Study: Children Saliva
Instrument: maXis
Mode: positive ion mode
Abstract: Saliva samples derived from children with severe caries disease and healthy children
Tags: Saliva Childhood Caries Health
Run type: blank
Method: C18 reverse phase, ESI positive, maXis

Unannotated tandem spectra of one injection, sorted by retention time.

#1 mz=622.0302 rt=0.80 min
{622.029(1000);577.528(92);540.003(125);494.376(129);413.973(105);393.976(90);332.946(91);329.963(89);310.023(101);309.955(87);292.927(101);289.998(149);286.934(109);232.837(108)}

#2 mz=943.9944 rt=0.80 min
{943.986(1000);897.992(97);885.077(70);855.956(102);679.697(95);187.092(131)}

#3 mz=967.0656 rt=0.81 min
{924.027(113);923.015(280);922.008(1000);789.992(90);770.006(69);678.996(80);677.981(125);546.934(33);436.943(49);389.938(34);299.928(36);237.944(44);229.934(56);227.921(38)}

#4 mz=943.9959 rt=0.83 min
{943.990(1000);937.434(89);860.895(78);788.798(125);654.774(115);623.716(33);553.769(46);539.745(139)}

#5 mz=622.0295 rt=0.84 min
{622.035(1000);559.019(106);536.203(75);493.996(126);415.968(130);413.977(149);351.957(109);333.957(93);310.010(107);288.923(84);246.919(172);227.996(89);212.917(108);186.013(114)}

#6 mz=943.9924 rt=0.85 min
{943.987(1000);907.330(102);838.120(92);828.007(164);752.553(155);738.979(113);657.727(106);653.656(136);642.953(98);624.743(121);616.775(151);560.682(185);293.229(172);157.080(123)}

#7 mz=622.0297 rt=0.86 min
{622.028(1000);558.021(53);541.003(74);539.996(67);497.016(59);415.975(50);413.974(73);411.990(48);393.973(139);309.952(53);281.968(54);270.922(48);267.935(135);170.966(50)}

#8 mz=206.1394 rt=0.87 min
{206.140(1000);188.136(166);188.108(168);170.115(119);163.953(130);145.928(118);101.938(99);80.948(114)}

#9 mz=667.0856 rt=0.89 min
{639.937(72);623.030(112);622.023(1000);621.947(60);540.032(115);477.992(187);477.012(84);455.983(117);446.710(61);412.007(75);402.875(63);379.078(65);331.971(160);329.933(79)}

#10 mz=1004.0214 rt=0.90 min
{946.024(147);945.004(157);944.155(107);943.996(1000);943.917(72);926.668(100);858.608(77);857.248(85);745.418(70);619.959(77);544.063(88);458.947(76);456.772(76);228.117(200)}

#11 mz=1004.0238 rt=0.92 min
{954.773(67);949.198(57);945.389(71);944.998(393);944.167(108);943.989(1000);922.093(129);871.916(92);805.640(68);789.985(64);659.060(89);578.510(133);349.283(69);228.116(90)}

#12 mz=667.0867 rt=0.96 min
{626.675(72);624.046(64);623.045(117);622.030(1000);542.014(61);540.021(75);508.995(73);455.989(101);450.772(76);331.951(126);291.250(59);290.928(78);268.933(67);254.922(62)}

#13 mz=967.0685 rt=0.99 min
{924.026(28);923.005(260);922.006(1000);789.991(103);677.967(31)}

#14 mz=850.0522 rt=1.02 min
{850.043(267);809.651(60);808.101(45);808.047(254);807.990(1000);675.977(92);586.685(105);563.970(87);540.840(100);471.953(192);375.700(60);297.211(182);226.099(140);208.090(100)}

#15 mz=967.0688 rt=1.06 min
{924.023(27);923.014(221);922.203(21);922.009(1000);790.977(27);789.987(144);677.984(56);545.958(26);321.930(29)}

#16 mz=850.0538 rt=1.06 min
{850.051(423);808.999(387);808.010(1000);786.979(232);701.774(174);675.989(389);667.782(185);552.000(251);527.744(163);460.799(193);429.976(279);426.732(215);319.924(163);173.999(271)}

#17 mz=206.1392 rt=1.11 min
{206.137(1000);194.980(66);189.164(123);186.953(277);181.955(56);176.977(99);170.127(182);159.965(86);158.989(142);146.965(111);89.938(83)}

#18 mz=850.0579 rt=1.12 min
{850.064(284);809.037(367);809.001(509);808.008(1000);779.080(160);675.971(112);655.971(104);637.691(101);563.953(246);467.796(115);359.956(172);319.932(189);228.117(139);149.971(337)}

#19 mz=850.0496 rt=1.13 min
{807.996(1000);793.017(179);726.889(106);675.975(91);675.730(145);585.949(145);545.957(157);543.968(120);532.061(152);460.984(167);237.155(138);228.123(329);227.918(199);226.073(157)}

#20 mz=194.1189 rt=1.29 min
{194.120(1000);175.114(307);162.050(390);153.955(54);137.967(267);109.062(361)}

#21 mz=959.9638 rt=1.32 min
{959.968(1000);922.035(116);898.450(198);897.063(294);869.557(58);824.084(41);800.000(125);682.848(80);516.966(123);407.740(39);237.079(178)}

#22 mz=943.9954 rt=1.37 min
{843.743(500);815.574(233);810.740(567);803.713(950);790.002(350);724.619(367);693.612(966);610.715(950);539.909(1000);192.022(1000);103.851(583)}

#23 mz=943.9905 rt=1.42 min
{943.989(1000);926.398(60);864.786(88);773.981(68);718.136(126);608.261(88);605.916(79);598.647(122);574.814(55)}

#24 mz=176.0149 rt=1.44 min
{176.018(147);158.002(1000);116.976(834);114.971(95);106.993(413)}

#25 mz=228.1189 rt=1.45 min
{228.119(1000);205.966(278);190.868(169);188.967(149);186.957(195);186.921(221);163.937(106);145.930(272);90.949(192)}

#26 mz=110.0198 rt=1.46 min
{110.021(248);98.583(35);98.511(1000);89.504(161);87.004(176)}

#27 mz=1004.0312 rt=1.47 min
{945.980(133);945.210(90);945.002(308);943.999(1000);943.882(77);889.692(90);836.736(82);831.679(81);770.779(107);762.291(107);702.928(56);683.746(71);665.527(49);639.949(45)}

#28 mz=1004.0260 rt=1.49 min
{955.744(45);946.012(79);944.990(385);944.077(141);944.000(1000);932.962(79);657.231(99);445.921(87);228.120(74);224.090(112);208.093(166);158.962(22);84.083(134)}

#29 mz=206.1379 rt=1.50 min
{190.092(352);188.130(692);187.960(252);186.955(340);177.090(459);175.117(365);169.974(239);163.940(1000);160.080(396)}

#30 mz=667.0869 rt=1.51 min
{628.504(85);623.028(288);622.030(1000);540.009(96);524.754(67);519.999(70);455.980(101);415.955(73);393.969(170);289.951(117);274.934(98);267.941(90);228.949(84);204.972(84)}

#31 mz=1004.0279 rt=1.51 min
{959.856(112);947.241(98);946.564(160);944.990(406);944.262(109);944.077(328);943.974(1000);943.658(45);922.999(148);874.798(106);796.836(255);756.626(137);614.671(106);543.670(115)}

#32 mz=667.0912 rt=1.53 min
{623.033(152);622.936(71);622.295(57);622.028(1000);609.102(68);593.063(53);540.001(96);534.934(81);477.992(126);464.994(56);410.113(69);351.962(67);250.921(60);247.942(61)}

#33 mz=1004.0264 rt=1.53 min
{946.015(132);944.997(226);943.990(1000);910.745(52);805.428(36);585.145(56);496.828(99)}

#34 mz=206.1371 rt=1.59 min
{206.137(1000);188.132(91);186.955(78);184.981(52);181.952(71);159.977(119);128.950(88);76.075(221)}

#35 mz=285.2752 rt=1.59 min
{285.279(1000);267.261(303);246.054(397);233.153(205);194.057(410);169.930(410);155.135(291);123.114(372)}

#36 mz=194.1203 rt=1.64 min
{194.118(1000);158.968(104)}

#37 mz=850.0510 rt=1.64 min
{850.054(554);808.052(171);807.991(1000);695.991(174);678.678(167);675.966(160);672.136(230);618.750(199);591.855(174);584.419(226);535.677(216);427.769(254);320.924(258);228.121(338)}

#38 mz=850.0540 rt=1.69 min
{850.052(471);809.023(227);807.996(1000);761.061(129);672.727(89);656.811(122);629.762(107);585.803(166);552.110(166);543.945(152);504.141(159);405.728(229);271.067(150);266.193(139)}

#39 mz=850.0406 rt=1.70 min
{809.010(140);807.994(1000);756.054(105);719.734(118);584.971(99);583.988(120);551.421(159);471.969(118);455.990(99);383.949(192);349.770(144);334.932(124);302.006(157);173.989(150)}

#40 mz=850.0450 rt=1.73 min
{808.002(1000);777.679(166);679.896(255);675.994(248);573.125(219);568.969(179);543.945(258);452.738(205);416.934(176);414.942(182);364.889(245);250.912(212);250.888(292);239.968(255)}

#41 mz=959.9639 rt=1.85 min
{959.970(1000);877.073(83);848.609(100);776.875(108);770.869(98);731.224(40);634.693(135);592.705(113);542.738(130);511.186(88);510.271(208);490.883(168);425.157(125);248.808(135)}

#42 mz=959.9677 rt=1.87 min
{959.958(1000);957.992(135);922.002(115);905.916(131);878.694(67);687.723(161);653.868(145);596.627(76);430.730(73);424.844(151);264.062(103);229.131(229);228.118(154);199.068(197)}

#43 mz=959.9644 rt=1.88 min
{959.954(1000);901.862(123);816.190(275);809.862(65);767.081(123);747.696(120);693.000(170);658.006(113);555.005(157);548.905(44);537.739(94);371.223(167)}

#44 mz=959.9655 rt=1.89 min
{959.972(1000);957.986(167);908.822(110);847.572(133);828.872(85);789.607(158);784.666(79);782.615(147);765.972(138);693.535(138);451.992(104);443.062(110);230.152(186);170.076(198)}

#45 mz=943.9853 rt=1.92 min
{943.994(1000);891.177(92);885.250(31);882.978(178);823.539(71);746.163(122);704.427(107);676.073(117);437.749(166)}

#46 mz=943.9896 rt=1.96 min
{943.993(1000);926.191(43);879.039(41);866.858(43);681.941(122);637.606(68);595.963(61);445.942(34)}

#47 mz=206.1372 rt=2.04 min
{206.138(1000);188.126(168);184.959(85);145.932(143)}

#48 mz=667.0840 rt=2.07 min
{623.029(124);622.169(113);622.031(1000);607.022(134);565.207(124);539.999(234);455.981(98);365.969(97);308.989(140);292.925(97);291.937(138);270.921(98);269.937(98);268.919(97)}

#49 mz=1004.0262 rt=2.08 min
{953.960(117);952.982(170);945.975(130);944.989(595);943.991(1000);922.874(107);897.499(245);896.966(132);883.803(185);858.758(177);755.073(157);695.937(218);591.054(115);171.084(188)}

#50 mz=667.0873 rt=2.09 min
{623.993(50);623.036(102);622.123(75);622.025(1000);540.065(65);539.247(70);427.966(51);415.962(53);331.957(126);329.963(50);290.926(57);267.954(77);248.912(66);228.126(78)}

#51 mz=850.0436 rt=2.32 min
{808.138(324);807.999(1000);735.118(233);710.810(265);678.992(316);628.016(367);593.849(294);589.221(316);451.344(411);408.842(305);389.900(255);365.997(244);228.914(218);175.991(247)}

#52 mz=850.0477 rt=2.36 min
{850.056(455);812.267(244);809.010(367);808.061(241);808.004(1000);781.979(205);703.782(220);576.192(229);498.701(220);443.173(238);406.020(295);385.864(298);267.153(217);228.133(298)}

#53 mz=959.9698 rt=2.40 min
{959.961(1000);940.937(97);921.987(157);883.821(173);872.003(183);801.890(190);787.651(210);669.676(303);548.865(107);500.099(193);478.707(147);469.929(170);468.782(133);228.124(203)}

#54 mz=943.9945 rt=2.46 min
{943.993(1000);893.697(57);886.955(67);825.326(52);710.980(53);669.808(64);635.065(86);632.732(58);531.241(74);492.822(72);361.220(63);275.940(76);239.079(53);238.877(102)}

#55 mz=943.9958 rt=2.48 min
{943.991(1000);940.623(40);854.679(57);847.506(39);810.001(24);777.682(60);759.106(56);758.826(62);754.092(53);683.823(96);627.831(44);564.958(46);507.974(134);199.096(49)}

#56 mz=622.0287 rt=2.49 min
{622.033(1000);539.994(87);510.056(48);477.982(98);460.745(57);413.968(52);412.269(79);393.974(87);352.021(44);351.963(62);350.949(58);336.947(71);333.939(49);228.910(55)}

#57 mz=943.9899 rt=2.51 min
{943.996(1000);855.899(50);814.907(114);805.009(52);790.018(49);762.978(68);757.626(54);649.031(46);478.779(37);444.011(52);422.825(75);340.822(34);338.736(90)}

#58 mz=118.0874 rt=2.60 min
{118.448(57);118.117(111);118.088(1000);118.062(145)}

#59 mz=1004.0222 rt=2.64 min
{946.398(122);944.996(370);944.044(184);943.985(1000);926.804(135);672.738(176);613.050(145);583.750(132);567.996(179);506.965(122);424.913(168);379.798(145);345.861(259);226.104(132)}

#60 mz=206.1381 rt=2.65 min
{206.136(1000);194.978(75);188.130(137);173.113(144);172.210(117);170.116(240);166.910(151);159.000(133);76.074(184)}

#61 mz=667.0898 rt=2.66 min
{623.036(274);622.088(337);622.031(1000);597.922(82);594.065(93);551.353(98);504.704(83);453.037(176);355.863(99);351.957(124);350.843(118);287.953(137);267.950(112);259.046(85)}

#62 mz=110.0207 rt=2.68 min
{110.020(635);99.012(905);87.002(1000)}

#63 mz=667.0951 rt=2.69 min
{631.895(138);626.418(164);623.035(352);622.030(1000);588.170(159);541.011(128);515.181(147);493.997(135);478.903(148);475.995(140);285.937(153);282.986(169);274.934(136);269.924(147)}

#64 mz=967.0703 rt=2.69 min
{924.009(40);923.204(25);923.025(165);922.005(1000);790.957(45);789.981(37);677.980(125);565.961(54);563.959(23);545.944(29);489.482(30);453.948(37);411.976(22);342.915(27)}

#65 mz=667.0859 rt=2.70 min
{639.936(84);623.194(72);622.025(1000);572.881(75);492.999(70);484.703(67);475.989(67);460.890(67);449.765(82);397.280(67);395.966(102);292.919(90);228.992(67);200.191(106)}

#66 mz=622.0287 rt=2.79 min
{622.030(1000);558.011(53);541.012(57);540.005(115);476.004(57);455.990(96);394.053(57);351.959(55);289.972(57);254.929(53);248.927(88);245.930(52);229.965(54);186.973(50)}

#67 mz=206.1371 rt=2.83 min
{206.139(1000);188.128(99);170.117(102);102.052(107)}

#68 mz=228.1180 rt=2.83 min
{228.120(1000);204.961(196);191.178(119);168.994(34);114.972(250)}

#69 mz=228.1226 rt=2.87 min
{228.125(1000);186.963(148);175.123(341)}

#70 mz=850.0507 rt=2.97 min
{809.019(207);807.993(1000);807.728(141);714.926(255);675.984(282);646.997(121);612.839(153);521.951(198);498.831(130);486.960(155);477.794(130);431.950(125);320.914(185);308.950(139)}

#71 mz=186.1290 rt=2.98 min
{181.956(1000);181.123(712);179.979(686);163.115(619);159.975(814);158.115(602);143.997(661);142.085(551);128.948(339);127.098(636);125.987(483)}

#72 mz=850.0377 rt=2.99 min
{850.047(545);809.019(125);808.060(182);808.003(1000);797.129(135);796.901(149);786.902(149);723.030(117);592.029(119);569.055(173);529.018(117);523.977(184);432.706(144);227.925(222)}

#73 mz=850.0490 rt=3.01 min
{850.050(294);809.005(212);808.002(1000);807.778(192);786.995(198);778.856(195);730.492(240);650.840(209);619.971(186);527.862(184);412.942(175);402.988(186);359.949(201);319.947(280)}

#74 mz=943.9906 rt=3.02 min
{943.994(1000);904.077(124);887.966(92);885.981(74);868.735(106);847.138(97);820.176(74);812.578(92);639.054(86);624.754(135);445.033(113);325.977(95);323.147(92);279.084(95)}

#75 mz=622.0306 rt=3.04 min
{622.028(1000);540.002(112);476.002(49);465.849(39);455.983(61);454.933(36);413.975(48);404.867(29);393.975(36);331.954(42);311.939(28);290.014(37);229.953(28);190.023(35)}

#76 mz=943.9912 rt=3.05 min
{943.995(1000);940.862(105);897.992(64);792.964(105);769.593(96);659.394(87);655.620(70);655.491(142);655.304(99);631.024(87);560.904(89);539.036(63);419.926(116);402.940(76)}

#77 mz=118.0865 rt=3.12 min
{118.088(1000);101.063(220)}

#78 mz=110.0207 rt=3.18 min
{110.017(593);87.005(1000);82.996(589);77.998(393)}

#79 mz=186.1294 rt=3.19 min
{186.130(440);166.958(172);164.110(144);163.116(1000);146.103(148);145.101(121);137.124(141);127.115(37);127.092(148);117.976(164)}

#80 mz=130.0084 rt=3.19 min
{130.009(1000);113.057(205);98.513(612)}

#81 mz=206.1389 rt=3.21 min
{206.141(1000);194.983(43);188.129(121);102.054(60)}

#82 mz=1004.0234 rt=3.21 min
{960.827(101);945.008(305);943.990(1000);916.935(89);908.986(82);895.438(67);885.521(66);877.239(80);812.224(92);777.238(47);723.590(80);620.025(79);555.520(50);471.995(52)}

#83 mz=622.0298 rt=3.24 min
{622.030(1000);540.007(52);509.606(42);477.995(71);475.992(58);455.992(76);411.980(39);393.968(36);331.949(110);287.957(54);275.910(39);247.934(65);228.912(70);212.921(37)}

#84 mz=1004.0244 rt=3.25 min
{945.986(108);945.183(93);944.990(212);943.980(1000);907.848(75);671.093(78);642.794(76);585.069(80);559.008(118);522.974(75);473.901(126);228.118(72);207.137(139);181.081(92)}

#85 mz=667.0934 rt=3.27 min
{623.037(228);622.024(1000);547.251(195);542.554(202);525.978(159);457.937(124);450.799(129);393.975(117);363.912(149);352.942(143);343.931(209);282.203(159);229.982(193);229.913(166)}

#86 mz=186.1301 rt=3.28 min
{186.133(408);183.133(91);181.093(97);168.101(115);163.114(1000);162.006(132);145.104(236);128.093(126);127.102(152);118.062(84)}

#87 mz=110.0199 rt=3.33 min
{110.021(632);99.010(1000);93.910(632);87.002(962)}

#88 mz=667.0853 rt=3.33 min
{649.056(117);622.038(1000);621.964(141);561.535(146);478.002(230);407.137(156);393.291(158);387.775(168);331.960(163);309.951(161);282.820(146);273.107(168);226.112(223);137.054(182)}

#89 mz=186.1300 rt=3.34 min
{186.129(525);183.980(116);181.123(79);168.116(93);164.111(105);163.115(1000);145.105(644);141.125(188);129.016(83);127.090(194);117.980(126);114.968(79);99.088(142)}

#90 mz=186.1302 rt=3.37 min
{186.127(1000);181.953(541);181.127(141);163.159(46);163.122(555);145.108(233);141.074(173)}

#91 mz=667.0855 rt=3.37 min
{632.714(85);623.034(90);622.087(99);622.024(1000);540.023(123);482.927(141);457.984(83);420.825(94);393.967(97);339.224(83);316.944(132);269.941(141);264.939(108);132.983(81)}
